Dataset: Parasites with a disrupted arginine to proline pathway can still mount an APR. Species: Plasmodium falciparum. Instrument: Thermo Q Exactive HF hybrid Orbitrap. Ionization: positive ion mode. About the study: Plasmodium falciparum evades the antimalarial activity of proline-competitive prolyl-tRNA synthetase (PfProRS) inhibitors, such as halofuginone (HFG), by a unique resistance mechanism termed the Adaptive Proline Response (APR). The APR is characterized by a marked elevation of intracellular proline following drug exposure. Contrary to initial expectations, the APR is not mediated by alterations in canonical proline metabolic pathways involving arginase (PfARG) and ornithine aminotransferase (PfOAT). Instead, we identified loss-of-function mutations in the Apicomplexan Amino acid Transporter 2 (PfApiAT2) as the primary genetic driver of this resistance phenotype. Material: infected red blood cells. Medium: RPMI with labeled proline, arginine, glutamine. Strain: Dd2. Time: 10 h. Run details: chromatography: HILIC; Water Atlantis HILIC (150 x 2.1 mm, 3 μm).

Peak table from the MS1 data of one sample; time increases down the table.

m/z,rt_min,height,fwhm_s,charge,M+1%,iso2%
163.075,1.99,4.7e5,4,-,-,-
117.070,1.99,4.2e5,3,-,-,-
103.802,2.00,1.5e6,2,-,-,-
108.058,2.00,9.3e5,4,-,-,-
108.059,2.00,8.2e5,4,-,-,-
637.623,2.00,6.9e5,3,1,38,-
105.070,2.00,5.0e5,10,-,-,-
104.052,2.00,4.4e5,4,-,-,-
125.090,2.00,1.6e6,7,-,-,-
136.021,2.00,9.7e5,4,1,11,-
387.192,2.01,3.3e6,4,-,-,-
158.027,2.01,1.3e6,13,-,-,-
74.096,2.01,8.8e5,11,-,-,-
209.153,2.01,5.8e5,5,-,-,-
136.084,2.01,5.2e5,3,-,-,-
147.065,2.01,4.1e5,6,-,-,-
100.076,2.02,3.2e6,2,-,-,-
388.196,2.02,7.3e5,3,-,-,-
244.190,2.03,2.1e6,4,1,14,-
420.346,2.03,5.2e5,4,1,34,-
229.199,2.03,3.9e5,4,-,-,-
247.226,2.03,3.9e5,4,-,-,-
208.169,2.04,6.8e5,4,1,18,-
192.138,2.04,1.6e6,1,-,-,-
269.128,2.04,3.0e6,7,1,17,-
271.107,2.04,1.6e6,3,1,14,-
123.081,2.04,1.0e6,6,-,-,-
237.992,2.05,7.7e5,3,-,-,-
192.138,2.05,1.6e6,2,1,17,-
102.128,2.05,1.4e6,7,1,7,-
223.976,2.05,5.2e5,3,-,-,-
310.061,2.06,1.6e6,3,-,-,-
287.138,2.06,6.4e5,3,1,22,-
354.336,2.06,1.7e6,3,1,24,-
284.294,2.06,1.4e6,3,1,20,-
474.248,2.06,7.5e5,2,1,27,-
453.188,2.06,5.8e5,6,1,33,-
390.312,2.06,5.7e5,3,1,28,34
451.172,2.06,4.8e5,2,1,26,-
256.117,2.07,8.7e5,5,1,14,-
